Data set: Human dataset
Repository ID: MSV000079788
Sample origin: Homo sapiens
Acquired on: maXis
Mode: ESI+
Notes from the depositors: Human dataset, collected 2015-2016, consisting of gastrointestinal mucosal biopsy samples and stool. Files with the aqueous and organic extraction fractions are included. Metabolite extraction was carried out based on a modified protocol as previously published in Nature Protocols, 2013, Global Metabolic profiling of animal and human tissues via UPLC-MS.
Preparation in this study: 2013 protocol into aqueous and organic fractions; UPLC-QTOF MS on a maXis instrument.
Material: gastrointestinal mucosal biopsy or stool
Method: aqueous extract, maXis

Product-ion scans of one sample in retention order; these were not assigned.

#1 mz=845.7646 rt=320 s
"m/z","Intensity"
"104.0524","29"
"120.0797","36"
"129.1017","87"
"136.0745","38"
"149.0733","45"
"175.1183","18"
"187.1436","62"
"200.1403","17"
"201.1230","22"
"215.1389","36"
"233.1678","22"
"240.1328","17"
"243.0778","26"
"243.1342","20"
"260.1050","100"
"261.1079","19"
"261.1587","30"
"300.1182","28"
"357.1713","17"
"373.1892","46"
"383.1500","17"
"401.1653","30"
"604.3829","21"
"668.9014","22"
"669.4055","21"
"732.9595","18"
"733.4534","17"
"796.9868","30"

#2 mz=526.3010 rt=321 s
"m/z","Intensity"
"133.0861","100"
"138.0292","31"
"139.0368","18"
"144.0760","43"
"145.0155","17"
"160.0418","26"
"166.0899","55"
"177.1113","91"
"188.1029","36"
"218.0996","22"
"221.1383","35"
"262.1286","20"
"277.0961","22"
"287.1471","17"
"331.1697","17"
"375.1934","18"
"435.2173","16"
"437.2281","24"
"481.2685","17"
"507.2792","15"

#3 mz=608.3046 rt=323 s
"m/z","Intensity"
"110.0702","100"
"120.0774","20"
"129.1019","52"
"130.0528","29"
"156.0761","80"
"170.0571","33"
"173.1273","37"
"213.0881","29"
"215.1399","24"
"231.0983","26"
"232.1145","50"
"236.0649","24"
"237.1326","19"
"240.1355","22"
"243.1470","25"
"249.0956","38"
"267.1110","31"
"271.1020","39"
"293.0868","21"
"312.7938","20"
"328.1237","25"
"439.1533","22"
"457.1653","33"
"458.1840","19"
"467.2240","43"
"580.2573","20"
"596.2593","30"
"597.2570","22"

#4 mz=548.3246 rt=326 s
"m/z","Intensity"
"102.0674","32"
"124.0841","11"
"131.0696","14"
"133.0848","100"
"144.0752","36"
"149.0868","11"
"155.0977","21"
"166.0882","41"
"168.1063","13"
"175.0939","15"
"177.1120","63"
"211.1447","16"
"221.1367","35"
"232.1258","14"
"233.0761","11"
"265.1630","17"
"306.1466","12"
"347.1685","15"
"375.1916","15"
"431.4747","11"
"437.2310","11"
"440.6688","11"
"445.2749","12"
"482.7677","11"
"494.0018","13"
"525.2891","11"

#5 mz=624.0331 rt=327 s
"m/z","Intensity"
"477.9868","5"
"540.0056","13"
"558.0156","4"
"622.0289","100"

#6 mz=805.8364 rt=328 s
"m/z","Intensity"
"110.0719","22"
"119.0483","13"
"129.0651","11"
"129.1018","52"
"130.0642","18"
"132.0798","14"
"136.0756","100"
"137.0776","16"
"157.0601","13"
"159.0909","68"
"169.1323","24"
"173.1284","11"
"175.0705","16"
"183.1483","11"
"185.1652","16"
"186.1236","15"
"197.1275","17"
"201.1227","14"
"226.1551","19"
"235.1428","11"
"245.0747","17"
"251.1018","20"
"291.1662","11"
"312.1532","24"
"366.1290","13"
"425.2397","12"
"581.8213","11"
"625.3264","11"

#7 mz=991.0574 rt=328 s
"m/z","Intensity"
"110.0709","30"
"120.0788","17"
"129.1019","71"
"143.1161","36"
"159.0929","17"
"171.1139","16"
"173.1282","74"
"183.1145","16"
"185.1648","15"
"186.0910","15"
"186.1222","17"
"201.1230","22"
"230.1487","31"
"244.1348","16"
"254.1489","15"
"296.0850","16"
"358.1693","22"
"359.1757","16"
"414.2340","24"
"455.2209","17"
"513.3019","26"
"593.3171","100"
"593.8203","95"
"594.3193","27"
"691.3751","26"
"691.8751","18"
"828.4656","23"
"829.4653","16"

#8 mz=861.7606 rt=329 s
"m/z","Intensity"
"110.0713","100"
"120.0802","51"
"129.1021","38"
"130.0856","41"
"136.0758","39"
"147.1125","32"
"157.0958","34"
"166.0863","18"
"181.1051","27"
"209.1029","46"
"228.1295","15"
"230.1493","20"
"238.1256","16"
"248.1603","68"
"266.1260","30"
"282.1458","18"
"337.1971","67"
"338.2002","14"
"365.1920","59"
"366.1931","17"
"408.2318","29"
"428.2499","14"
"436.2311","36"
"446.2585","93"
"447.2651","18"
"786.0498","23"
"786.3806","14"
"861.7667","83"

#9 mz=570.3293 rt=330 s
"m/z","Intensity"
"102.0658","59"
"117.0588","14"
"124.0797","36"
"129.1008","22"
"131.0682","18"
"133.0862","100"
"134.0853","22"
"139.0533","13"
"144.0756","28"
"146.0919","33"
"149.0868","16"
"168.1036","16"
"173.0852","13"
"175.1255","13"
"176.1136","17"
"177.1109","82"
"178.1139","20"
"186.2179","13"
"190.1197","23"
"217.0840","13"
"219.1224","13"
"221.1367","17"
"228.1815","14"
"287.0269","13"
"333.9485","13"
"393.2057","23"
"437.2366","18"
"565.3342","13"

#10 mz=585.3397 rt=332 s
"m/z","Intensity"
"102.0662","18"
"103.0727","11"
"120.0785","12"
"122.0597","9"
"124.0808","19"
"125.0373","9"
"131.0694","14"
"133.0854","100"
"136.0768","10"
"144.0769","27"
"146.0945","11"
"155.0991","18"
"166.0918","22"
"168.1115","10"
"177.1115","62"
"188.1066","11"
"221.1384","13"
"271.1781","9"
"305.1769","9"
"309.1903","11"
"331.1702","12"
"431.2558","9"
"437.2372","10"
"455.9910","9"
"472.2000","10"
"506.8593","10"
"532.1656","9"
"558.0196","16"

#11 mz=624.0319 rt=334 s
"m/z","Intensity"
"477.9882","5"
"540.0056","14"
"558.0161","4"
"622.0292","100"

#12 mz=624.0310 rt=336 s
"m/z","Intensity"
"477.9874","5"
"540.0051","12"
"558.0154","4"
"622.0289","100"

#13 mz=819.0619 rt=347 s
"m/z","Intensity"
"110.0708","15"
"120.0797","46"
"129.1015","16"
"136.0811","12"
"137.0796","13"
"153.1011","11"
"171.1137","39"
"181.1005","11"
"185.0892","20"
"199.1080","52"
"203.1019","14"
"209.1018","21"
"221.1125","33"
"222.1159","18"
"266.1249","14"
"282.1458","20"
"300.1554","30"
"318.1651","100"
"337.1937","18"
"365.1902","25"
"366.1932","16"
"408.2338","20"
"411.2299","13"
"418.2397","16"
"436.2303","13"
"522.2286","13"
"622.2874","21"
"756.3519","12"

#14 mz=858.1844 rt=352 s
"m/z","Intensity"
"120.0805","30"
"129.1021","41"
"136.0748","44"
"147.0743","34"
"155.0831","21"
"159.0902","28"
"171.0734","31"
"185.0941","20"
"185.1631","55"
"201.1231","21"
"211.1446","32"
"213.1587","100"
"215.1378","24"
"218.1131","21"
"222.1248","23"
"235.1051","24"
"235.1490","29"
"241.0797","23"
"267.2050","25"
"309.1620","29"
"312.2305","32"
"337.1884","22"
"471.3289","27"
"472.3538","21"
"679.2422","22"
"724.0601","21"
"750.3339","21"
"769.4075","22"

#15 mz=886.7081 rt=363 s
"m/z","Intensity"
"120.0794","44"
"129.1012","49"
"130.0649","26"
"136.0751","29"
"159.0898","43"
"169.1330","17"
"185.0857","17"
"199.1436","17"
"199.1793","71"
"200.1817","17"
"213.0886","18"
"226.1565","39"
"227.1747","100"
"228.1794","32"
"240.1327","25"
"267.1360","16"
"284.1306","16"
"326.2423","24"
"385.1900","16"
"415.1776","17"
"438.2227","18"
"471.3314","29"
"578.3160","21"
"642.3906","27"
"749.8333","17"
"750.3402","22"
"773.4244","29"
"804.4093","16"

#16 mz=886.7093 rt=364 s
"m/z","Intensity"
"120.0798","22"
"129.1009","23"
"130.0610","13"
"136.0741","20"
"159.0905","11"
"185.0921","10"
"199.1457","23"
"199.1787","45"
"200.1821","11"
"201.1223","11"
"213.0858","17"
"226.1533","20"
"227.1741","100"
"228.1794","23"
"230.1116","10"
"233.1318","12"
"284.1286","12"
"326.2419","27"
"327.2435","10"
"340.1986","13"
"362.2084","13"
"397.3168","11"
"425.3090","13"
"471.3229","26"
"489.2991","10"
"578.3175","12"
"578.8112","12"
"773.4359","16"

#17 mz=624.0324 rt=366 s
"m/z","Intensity"
"393.9691","4"
"477.9888","7"
"540.0048","14"
"558.0164","5"
"622.0292","100"

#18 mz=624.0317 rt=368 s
"m/z","Intensity"
"477.9886","5"
"540.0057","11"
"622.0291","100"

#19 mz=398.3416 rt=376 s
"m/z","Intensity"
"77.0886","2"
"112.9554","2"
"115.9615","10"
"116.9722","4"
"117.9578","3"
"123.9954","2"
"141.0008","2"
"146.0611","2"
"149.1328","2"
"177.9861","2"
"229.9603","2"
"245.9570","2"
"247.9061","3"
"247.9326","4"
"265.9509","4"
"266.9751","3"
"285.9534","3"
"294.0775","2"
"313.2087","2"
"316.9665","3"
"327.9825","2"
"331.2091","3"
"331.9538","4"
"332.2164","2"
"353.9489","5"
"373.9600","3"
"393.9699","2"
"398.3404","100"

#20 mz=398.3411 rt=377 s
"m/z","Intensity"
"98.9594","5"
"99.0780","3"
"114.9649","3"
"115.9609","21"
"117.9633","5"
"132.0599","4"
"135.9763","3"
"144.9533","3"
"156.9864","3"
"157.9972","3"
"159.9672","3"
"173.1008","3"
"186.0090","3"
"187.9061","3"
"191.1461","3"
"212.0409","3"
"228.9146","3"
"238.0872","3"
"245.9308","4"
"265.9362","3"
"269.9323","3"
"311.9453","4"
"313.9355","4"
"314.1980","4"
"333.3202","3"
"348.0056","3"
"348.9926","3"
"398.3403","100"

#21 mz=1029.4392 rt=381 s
"m/z","Intensity"
"104.0526","16"
"110.0715","18"
"120.0804","100"
"129.1018","21"
"153.1018","19"
"159.0896","25"
"189.0885","17"
"191.1174","19"
"199.0713","15"
"201.0688","18"
"201.1041","42"
"205.0956","19"
"214.0851","18"
"217.0828","23"
"229.1005","31"
"230.1107","21"
"262.1195","16"
"272.1069","24"
"341.1450","30"
"342.1471","15"
"376.1691","51"
"377.1687","18"
"418.1602","15"
"454.2337","25"
"489.2528","20"
"588.3205","20"
"898.4694","19"
"971.9986","15"

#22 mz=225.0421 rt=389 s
"m/z","Intensity"
"114.1076","4"
"122.0312","4"
"133.0176","10"
"134.0156","6"
"135.0254","4"
"149.0244","11"
"151.0237","7"
"158.8329","4"
"161.0728","4"
"162.9720","5"
"169.0329","4"
"177.9543","4"
"178.9617","5"
"191.0000","53"
"192.0008","24"
"192.9985","17"
"193.9800","4"
"193.9953","6"
"194.9982","6"
"196.9709","6"
"197.9777","4"
"207.0322","43"
"208.0318","22"
"209.0107","54"
"210.0120","24"
"211.0057","21"
"214.9829","4"
"225.0413","100"

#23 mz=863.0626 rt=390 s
"m/z","Intensity"
"110.0716","54"
"120.0799","74"
"129.1021","97"
"130.0638","41"
"130.1089","26"
"136.0749","100"
"159.0914","99"
"163.0534","22"
"170.0565","20"
"183.1508","38"
"185.0934","20"
"187.1417","27"
"191.0472","21"
"213.0863","48"
"215.1381","28"
"226.1179","36"
"226.1528","23"
"230.1186","22"
"240.1322","20"
"245.0762","40"
"260.1579","19"
"270.1087","28"
"270.1448","22"
"286.1390","21"
"304.1354","20"
"312.1546","24"
"494.2502","26"
"508.2118","20"

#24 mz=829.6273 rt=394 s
"m/z","Intensity"
"102.0546","17"
"110.0696","24"
"120.0798","76"
"129.1018","100"
"136.0748","27"
"159.0914","19"
"183.1509","11"
"185.0532","16"
"185.1628","12"
"187.1068","49"
"201.1210","18"
"212.1041","10"
"215.1012","32"
"215.1408","14"
"225.0977","10"
"226.0839","11"
"228.1732","10"
"229.1169","12"
"231.0606","11"
"233.1640","18"
"235.1068","20"
"243.1383","12"
"244.0901","20"
"261.1571","12"
"283.1393","11"
"286.1378","11"
"653.3241","10"
"730.8823","11"

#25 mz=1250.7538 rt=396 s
"m/z","Intensity"
"97.0800","20"
"120.0794","39"
"136.0766","24"
"159.0771","27"
"197.0994","22"
"201.0856","26"
"215.1379","26"
"218.1001","26"
"225.0976","100"
"226.1160","32"
"282.1125","23"
"313.1528","22"
"316.1865","22"
"328.1635","20"
"356.1426","22"
"366.1367","22"
"380.1419","27"
"390.2199","21"
"500.2737","23"
"512.2241","22"
"514.2886","24"
"549.2970","22"
"603.3045","21"
"761.0369","24"
"822.4378","23"
"996.3054","21"
"999.5338","30"
"1240.9246","27"

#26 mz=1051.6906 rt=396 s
"m/z","Intensity"
"110.0724","39"
"120.0815","32"
"129.1019","100"
"136.0762","40"
"157.1332","25"
"171.1115","22"
"186.0797","23"
"186.1238","21"
"195.1116","36"
"199.1020","21"
"217.1316","28"
"227.1000","51"
"231.0974","27"
"233.1386","22"
"243.1354","24"
"244.0898","26"
"244.1289","22"
"327.1512","24"
"356.1432","36"
"386.1695","28"
"427.2326","34"
"479.2542","27"
"615.5396","23"
"711.3669","22"
"779.3680","27"
"963.5256","23"
"996.0356","25"
"996.5867","27"

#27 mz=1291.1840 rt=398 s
"m/z","Intensity"
"102.0546","35"
"120.0791","90"
"129.1011","100"
"136.0732","37"
"143.1142","26"
"183.1507","25"
"186.1269","27"
"187.1434","33"
"211.1390","25"
"213.1628","33"
"241.1336","25"
"259.1062","26"
"301.1533","38"
"355.1634","28"
"361.1508","26"
"362.0957","28"
"394.2163","25"
"469.2220","25"
"533.2718","28"
"542.2187","34"
"644.0165","25"
"713.3683","27"
"716.9366","33"
"773.5029","30"
"889.0098","36"
"1047.6248","43"
"1048.6022","27"
"1223.0565","26"

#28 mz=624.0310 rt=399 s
"m/z","Intensity"
"477.9875","5"
"540.0054","12"
"622.0298","100"

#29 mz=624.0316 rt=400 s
"m/z","Intensity"
"475.9918","4"
"477.9881","6"
"540.0053","14"
"558.0164","4"
"622.0296","100"

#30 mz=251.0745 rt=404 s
"m/z","Intensity"
"102.9963","5"
"111.9994","9"
"121.0046","5"
"121.0275","13"
"130.0093","15"
"139.0157","6"
"140.9843","6"
"148.9671","12"
"149.0232","100"
"150.0271","13"
"158.0071","5"
"159.0209","5"
"166.9773","8"
"167.9951","7"
"168.9808","7"
"177.0562","5"
"178.9751","5"
"186.0071","7"
"195.0115","24"
"196.0526","8"
"196.9775","6"
"204.0161","12"
"204.9595","7"
"206.9690","5"
"207.0354","8"
"223.9595","5"
"238.9622","7"
"240.9637","11"

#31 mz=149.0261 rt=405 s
"m/z","Intensity"
"64.9408","3"
"85.8784","2"
"93.0336","5"
"111.0149","3"
"121.0290","59"
"122.0319","5"
"133.1048","3"
"149.0241","100"

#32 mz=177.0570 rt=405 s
"m/z","Intensity"
"121.0298","29"
"149.0249","100"
"150.0277","12"

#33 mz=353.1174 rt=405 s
"m/z","Intensity"
"102.9947","8"
"111.9999","7"
"121.0053","7"
"130.0106","10"
"139.0163","6"
"149.0241","16"
"167.9978","22"
"177.0034","28"
"186.0086","50"
"195.0142","100"
"204.0197","38"
"204.9811","4"
"207.0334","5"
"209.0292","6"
"214.0401","5"
"223.0452","13"
"225.0442","4"
"251.0243","5"
"269.0353","4"

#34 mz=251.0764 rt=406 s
"m/z","Intensity"
"92.0278","4"
"111.9996","5"
"120.0209","5"
"121.0278","13"
"130.0081","10"
"139.0154","8"
"149.0242","100"
"150.0263","12"
"150.9829","7"
"158.0011","5"
"159.0023","5"
"160.9706","5"
"166.9814","5"
"168.9803","4"
"184.9906","5"
"186.0096","7"
"195.0138","11"
"196.9733","5"
"203.0020","9"
"203.9980","5"
"204.0189","6"
"204.9945","6"
"207.0330","4"
"214.9853","4"
"220.9548","5"
"223.9625","4"
"225.0039","6"
"225.0458","4"

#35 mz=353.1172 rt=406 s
"m/z","Intensity"
"93.9892","5"
"102.9952","6"
"111.9998","8"
"121.0058","8"
"130.0103","12"
"139.0163","7"
"149.0247","17"
"167.9978","22"
"177.0028","28"
"181.0174","4"
"186.0085","51"
"195.0144","100"
"204.0192","38"
"207.0340","5"
"209.0293","7"
"214.0404","5"
"223.0449","13"
"233.0134","4"
"251.0234","5"
"269.0349","5"

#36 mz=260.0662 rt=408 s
"m/z","Intensity"
"92.0275","16"
"93.9876","14"
"102.9959","26"
"111.9996","39"
"121.0051","31"
"121.0299","21"
"130.0109","95"
"139.0191","23"
"140.0230","15"
"149.0252","94"
"150.0272","20"
"158.0113","14"
"160.9899","31"
"161.9893","17"
"163.0078","25"
"167.9994","48"
"172.0105","31"
"177.0037","34"
"177.9838","16"
"181.0174","31"
"186.0088","82"
"193.0200","18"
"195.0159","100"
"204.0203","69"
"207.0334","40"
"225.0510","30"
"240.9969","17"
"247.0192","15"

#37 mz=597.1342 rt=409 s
"m/z","Intensity"
"129.1024","4"
"189.0258","4"
"207.0363","12"
"225.0470","4"
"233.0172","7"
"243.0555","5"
"251.0261","11"
"269.0366","19"
"281.0535","65"
"282.0590","6"
"299.0648","100"
"300.0667","18"
"317.0744","29"
"375.0417","7"
"378.9826","5"
"393.0524","19"
"394.0579","6"
"396.9980","6"

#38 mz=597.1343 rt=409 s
"m/z","Intensity"
"149.0235","6"
"207.0374","7"
"225.0456","8"
"233.0133","17"
"234.0204","5"
"251.0232","11"
"269.0366","20"
"281.0542","56"
"282.0563","7"
"299.0655","100"
"300.0677","20"
"317.0768","21"
"318.0828","5"
"375.0403","6"
"378.9815","5"
"393.0557","12"
"396.9979","7"

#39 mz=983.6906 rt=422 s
"m/z","Intensity"
"120.0802","55"
"121.0835","15"
"129.0660","16"
"129.1016","100"
"136.0743","36"
"159.0901","51"
"169.1341","19"
"191.1013","15"
"195.1114","17"
"199.1094","15"
"213.0875","15"
"213.1572","13"
"215.1370","17"
"216.0998","16"
"226.1182","16"
"226.1514","26"
"227.0987","29"
"228.1323","23"
"229.1116","13"
"235.1072","15"
"244.0927","45"
"246.1071","15"
"275.1712","14"
"286.1198","15"
"312.1513","13"
"454.2399","16"
"808.9255","25"
"893.9877","16"

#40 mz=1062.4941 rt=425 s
"m/z","Intensity"
"102.0546","28"
"120.0799","57"
"129.1020","100"
"136.0762","42"
"143.1154","24"
"157.1334","23"
"159.0898","72"
"169.1338","20"
"171.1110","22"
"171.1443","24"
"185.1253","19"
"186.0889","25"
"199.1447","19"
"226.1545","31"
"228.1366","19"
"258.1190","22"
"299.1412","22"
"344.1663","20"
"346.2071","22"
"375.1694","26"
"400.2143","20"
"427.1752","19"
"467.2627","24"
"484.2025","21"
"484.2948","19"
"732.7510","20"
"809.4326","22"
"1016.8065","19"

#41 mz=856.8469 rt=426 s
"m/z","Intensity"
"102.0531","15"
"110.0706","17"
"120.0804","100"
"129.1014","85"
"130.0638","31"
"136.0758","53"
"157.1336","18"
"159.0902","52"
"169.0992","14"
"169.1329","20"
"171.1110","25"
"171.1481","14"
"173.1285","16"
"185.0917","17"
"185.1272","21"
"186.0909","15"
"186.1223","15"
"197.1275","14"
"201.1236","21"
"212.1379","15"
"213.0883","19"
"226.1558","19"
"228.1320","15"
"243.1350","18"
"254.1511","15"
"258.1177","15"
"284.1229","17"
"427.1804","17"

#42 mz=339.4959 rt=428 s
"m/z","Intensity"
"95.0577","12"
"105.0335","13"
"116.0095","12"
"123.0786","11"
"149.0216","100"
"152.9981","14"
"155.9998","13"
"158.9657","13"
"160.0301","12"
"167.0302","11"
"170.1062","14"
"174.8996","12"
"179.0139","12"
"189.0195","11"
"195.0096","14"
"198.8681","12"
"199.9741","11"
"204.0224","14"
"207.0278","22"
"223.0076","15"
"223.0996","12"
"233.0050","11"
"243.0530","22"
"248.0628","12"
"251.0238","14"
"259.0613","11"
"263.9310","18"
"337.2987","12"

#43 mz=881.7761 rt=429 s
"m/z","Intensity"
"110.0701","52"
"120.0802","87"
"121.0822","27"
"129.1026","100"
"130.0631","22"
"136.0754","85"
"143.1211","21"
"155.0818","28"
"159.0912","75"
"169.0968","18"
"183.1503","20"
"185.0939","22"
"186.0862","25"
"187.0731","21"
"200.1023","18"
"201.1249","37"
"213.0855","37"
"216.0977","20"
"226.1178","23"
"227.1040","26"
"229.1182","24"
"240.1343","22"
"244.1275","25"
"259.0992","18"
"328.1679","20"
"484.2157","21"
"716.4412","19"
"823.5029","19"

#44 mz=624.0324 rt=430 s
"m/z","Intensity"
"477.9886","6"
"540.0064","13"
"558.0168","4"
"622.0294","100"

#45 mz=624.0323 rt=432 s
"m/z","Intensity"
"393.9705","4"
"477.9880","5"
"540.0048","13"
"558.0147","5"
"622.0291","100"

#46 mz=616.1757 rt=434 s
"m/z","Intensity"
"149.0248","12"
"197.1395","5"
"217.1308","5"
"220.0374","8"
"234.8503","5"
"242.9642","6"
"284.1480","6"
"315.0268","5"
"341.6974","5"
"352.9027","5"
"356.9434","5"
"379.2973","5"
"386.2936","7"
"399.0395","5"
"413.9808","6"
"419.7018","7"
"450.0947","6"
"455.9982","6"
"495.9236","5"
"497.1683","6"
"500.9561","5"
"539.9481","6"
"555.2278","5"
"557.1618","31"
"558.1640","11"
"559.1681","9"
"614.1798","11"
"616.1729","100"

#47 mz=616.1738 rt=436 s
"m/z","Intensity"
"120.0760","2"
"133.0585","2"
"139.1634","2"
"149.0265","3"
"184.0703","3"
"201.1197","2"
"281.3037","3"
"337.7551","2"
"369.4477","2"
"387.1887","2"
"390.9252","2"
"398.0989","2"
"399.9612","2"
"401.3776","2"
"403.2116","2"
"436.2235","2"
"443.8959","2"
"454.7921","2"
"473.8904","2"
"498.1530","3"
"499.1493","3"
"543.1583","3"
"555.1639","6"
"557.1612","45"
"558.1641","17"
"577.2305","2"
"614.1793","9"
"616.1749","100"

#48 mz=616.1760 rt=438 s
"m/z","Intensity"
"498.1479","4"
"499.1528","2"
"555.1656","3"
"557.1615","46"
"558.1654","14"
"559.1679","5"
"614.1819","8"
"616.1749","100"

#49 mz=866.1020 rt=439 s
"m/z","Intensity"
"104.0513","8"
"110.0708","13"
"129.1019","20"
"130.0686","7"
"133.0617","7"
"136.0742","21"
"155.0833","7"
"159.0895","28"
"169.0663","7"
"183.1142","7"
"183.1485","12"
"185.0930","7"
"213.0843","9"
"226.1190","7"
"229.1259","7"
"245.0776","100"
"245.1257","9"
"246.0824","11"
"247.0838","7"
"277.1698","7"
"288.1357","8"
"315.1644","8"
"355.1220","7"
"445.2015","7"
"616.1759","7"
"644.0102","15"
"792.3957","8"
"826.4325","7"

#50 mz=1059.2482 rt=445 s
"m/z","Intensity"
"101.0701","62"
"129.1023","81"
"155.0796","30"
"169.0955","35"
"186.1228","29"
"200.1044","100"
"201.1009","32"
"228.1378","31"
"272.1351","39"
"299.1701","28"
"326.1693","38"
"328.1626","28"
"358.1680","34"
"427.2249","42"
"498.2534","41"
"651.9952","50"
"652.3404","32"
"676.0160","38"
"676.6766","31"
"708.6913","33"
"709.0354","48"
"755.3939","28"
"785.4092","29"
"785.7405","28"
"852.0935","29"
"1013.0150","38"
"1013.5278","28"
"1014.0321","30"

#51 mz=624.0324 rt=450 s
"m/z","Intensity"
"393.9692","5"
"477.9897","6"
"540.0054","14"
"558.0151","5"
"622.0292","100"
